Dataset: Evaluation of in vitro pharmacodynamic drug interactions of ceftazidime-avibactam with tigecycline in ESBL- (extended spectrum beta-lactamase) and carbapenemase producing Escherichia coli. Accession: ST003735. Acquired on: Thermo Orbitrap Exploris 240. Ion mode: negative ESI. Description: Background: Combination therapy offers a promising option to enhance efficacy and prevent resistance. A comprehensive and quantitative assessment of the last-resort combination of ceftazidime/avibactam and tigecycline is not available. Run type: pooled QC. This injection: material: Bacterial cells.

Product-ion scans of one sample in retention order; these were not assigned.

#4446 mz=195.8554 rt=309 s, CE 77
45.9936 4
61.9885 100
195.8543 2

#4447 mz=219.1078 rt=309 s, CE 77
52.4193 3
56.0909 3
59.0138 3
67.6958 3
76.2608 2
77.8982 3
82.8348 2
137.1047 100
152.6083 3

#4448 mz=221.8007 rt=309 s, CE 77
61.9884 58
64.6940 5
97.3485 5
99.3858 5
123.9023 100
139.3710 5
153.6773 6
221.8013 16

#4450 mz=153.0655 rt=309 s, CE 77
54.6910 62
109.0760 100
141.0633 73
149.4183 73

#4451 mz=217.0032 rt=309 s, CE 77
59.0140 100
69.2224 8
72.6842 6
75.5545 7
114.8498 7
120.8073 6
135.2053 6
174.9927 29
179.5070 7

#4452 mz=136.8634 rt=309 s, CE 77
46.0016 19
90.0957 33
136.8632 100

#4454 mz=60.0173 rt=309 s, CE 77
59.0140 1
60.0173 100

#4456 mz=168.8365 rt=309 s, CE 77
72.0094 9
152.0628 27
168.8365 100

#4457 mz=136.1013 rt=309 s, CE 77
46.3669 3
94.4446 3
136.1011 100

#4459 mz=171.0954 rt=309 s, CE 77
55.8987 35
154.0695 100
171.0955 73

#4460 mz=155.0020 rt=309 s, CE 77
41.1873 84
41.6701 69
61.8152 74
82.6568 92
98.1686 74
128.7494 100
132.0054 87

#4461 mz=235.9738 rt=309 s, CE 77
59.0139 100
177.0923 10
192.1166 10

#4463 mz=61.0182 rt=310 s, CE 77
61.0182 100

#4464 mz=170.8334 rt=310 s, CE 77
50.0036 6
109.8995 6
117.9407 6
119.9678 6
154.0688 18
170.8335 100

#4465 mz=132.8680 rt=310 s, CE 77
51.2558 1
58.8544 2
132.8681 100

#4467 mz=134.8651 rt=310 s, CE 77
43.6257 1
59.7943 1
117.5820 1
127.4830 1
134.8656 100

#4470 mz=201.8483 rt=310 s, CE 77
59.0139 67
60.0172 9
61.9884 100
113.1552 7
118.0100 7
131.1503 6

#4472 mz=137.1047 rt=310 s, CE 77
46.0017 1
90.0962 1
137.1048 100

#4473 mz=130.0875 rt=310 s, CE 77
84.0821 1
130.0876 100

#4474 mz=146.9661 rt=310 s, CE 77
45.9935 4
61.9885 100

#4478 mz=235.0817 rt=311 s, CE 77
59.0140 64
82.0756 8
137.1049 100

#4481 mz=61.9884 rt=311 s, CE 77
45.9935 7
61.9885 100

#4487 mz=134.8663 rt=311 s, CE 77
58.8852 1
62.8196 1
134.8657 100

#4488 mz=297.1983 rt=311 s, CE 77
67.0718 4
137.1048 100
204.1099 5
297.2011 4

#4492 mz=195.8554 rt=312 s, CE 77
45.9936 5
61.9885 100
80.0741 2
95.8811 2

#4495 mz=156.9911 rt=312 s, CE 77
43.7172 10
47.1722 10
49.9909 9
59.0140 100
59.5574 9
63.4932 9
95.4184 12

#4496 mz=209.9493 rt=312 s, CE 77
61.9885 100
164.9614 4
198.1723 5
209.9500 18

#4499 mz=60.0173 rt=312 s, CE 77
59.0141 1
60.0173 100

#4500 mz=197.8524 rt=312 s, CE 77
45.9936 3
61.9885 100
197.8534 3

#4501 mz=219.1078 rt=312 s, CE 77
59.0138 5
137.1048 100
153.0767 2
189.9287 2

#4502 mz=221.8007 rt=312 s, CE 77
61.9885 56
102.0442 4
123.9023 100
184.7762 4
221.8013 10

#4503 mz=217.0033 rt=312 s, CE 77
59.0140 100
68.6445 7
70.3196 7
116.6086 6
164.4359 7
174.9930 29

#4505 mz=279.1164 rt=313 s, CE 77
59.0140 24
137.1050 100
279.1189 14

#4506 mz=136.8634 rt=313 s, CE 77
90.0960 54
136.8635 100

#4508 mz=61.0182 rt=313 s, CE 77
61.0182 100

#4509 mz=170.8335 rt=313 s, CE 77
56.9699 7
154.0694 10
170.8337 100

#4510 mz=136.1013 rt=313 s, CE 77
53.0405 1
89.0928 1
136.1012 100

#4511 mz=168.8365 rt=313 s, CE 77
50.7514 13
152.0620 18
168.8367 100

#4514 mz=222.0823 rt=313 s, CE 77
61.9885 89
123.9022 100
191.8046 4

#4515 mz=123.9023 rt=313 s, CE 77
41.0146 8
51.6002 5
53.0326 5
123.9024 100

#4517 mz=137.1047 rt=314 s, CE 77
90.0959 1
137.1048 100

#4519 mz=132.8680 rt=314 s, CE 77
52.5918 1
71.4511 1
132.8681 100

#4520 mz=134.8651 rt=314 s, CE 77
57.0348 1
63.0929 1
76.9796 1
134.8656 100

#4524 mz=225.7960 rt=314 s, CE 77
61.9886 12
123.9027 30
125.9001 100
127.8980 30
225.7967 14

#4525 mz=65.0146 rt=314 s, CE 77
48.7366 5
65.0147 100

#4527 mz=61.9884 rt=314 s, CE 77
45.9935 7
61.9885 100

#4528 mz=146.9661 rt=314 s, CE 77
45.9935 4
61.9885 100

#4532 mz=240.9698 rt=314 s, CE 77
59.0139 100
141.9422 5
142.9460 5
206.9273 6
220.8647 5

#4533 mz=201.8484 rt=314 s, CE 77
59.0139 46
61.9885 100
173.5694 5

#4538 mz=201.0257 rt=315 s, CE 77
59.0139 100
61.9885 6
157.0364 8
201.0262 7

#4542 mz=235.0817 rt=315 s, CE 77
59.0139 57
137.1045 100
217.9259 7

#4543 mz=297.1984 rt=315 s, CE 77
137.1048 100
236.9895 5
246.0918 4

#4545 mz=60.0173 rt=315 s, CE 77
60.0173 100

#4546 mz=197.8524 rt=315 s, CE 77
45.9936 5
61.9885 100
197.8527 2

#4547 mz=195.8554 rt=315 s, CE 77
45.9936 3
61.9885 100

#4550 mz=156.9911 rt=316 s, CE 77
50.0452 8
59.0140 100
70.1231 8

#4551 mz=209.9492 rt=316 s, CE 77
61.9885 100
76.5274 4
184.7243 5
204.0105 4
209.9493 14

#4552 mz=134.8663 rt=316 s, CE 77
59.1263 2
84.7308 1
119.6632 1
134.8657 100

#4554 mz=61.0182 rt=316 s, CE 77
61.0182 100

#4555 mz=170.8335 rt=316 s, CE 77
43.2710 5
44.4159 5
87.7012 4
95.1762 5
154.0681 7
160.6879 5
170.8335 100

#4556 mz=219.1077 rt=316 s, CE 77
49.6465 2
54.7295 2
59.0141 4
64.2697 2
70.3052 2
72.7955 2
93.7168 2
137.1047 100

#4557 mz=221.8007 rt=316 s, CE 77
61.9884 75
103.0331 4
123.9022 100
219.1943 4
221.8013 12

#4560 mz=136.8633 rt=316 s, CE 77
88.0801 26
90.0955 46
136.8630 100

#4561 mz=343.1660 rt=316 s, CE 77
73.3883 52
80.3898 45
103.3256 51
108.4305 44
137.1048 100
214.3456 43
266.6369 55

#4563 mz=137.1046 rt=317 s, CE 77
90.0959 1
137.1048 100

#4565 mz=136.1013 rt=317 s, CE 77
43.8146 2
71.9992 2
136.1013 100

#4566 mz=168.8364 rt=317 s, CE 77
42.6742 10
64.2205 11
104.4212 9
109.7764 11
168.8365 100

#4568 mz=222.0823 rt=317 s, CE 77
61.9885 84
82.0647 5
123.9023 100

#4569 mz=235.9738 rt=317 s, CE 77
53.0168 11
59.0139 100
192.1151 13

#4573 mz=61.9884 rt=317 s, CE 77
45.9935 7
61.9885 100

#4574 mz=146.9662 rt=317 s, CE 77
45.9936 4
61.9885 100

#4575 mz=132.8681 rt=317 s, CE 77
58.0173 1
78.5292 1
89.2241 1
118.5269 1
127.3502 1
127.6783 1
132.8681 100

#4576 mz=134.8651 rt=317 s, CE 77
45.9044 1
45.9126 1
134.8656 100

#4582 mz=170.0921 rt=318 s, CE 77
72.0093 44
97.0754 8
109.0756 5
153.0656 100
170.0921 79
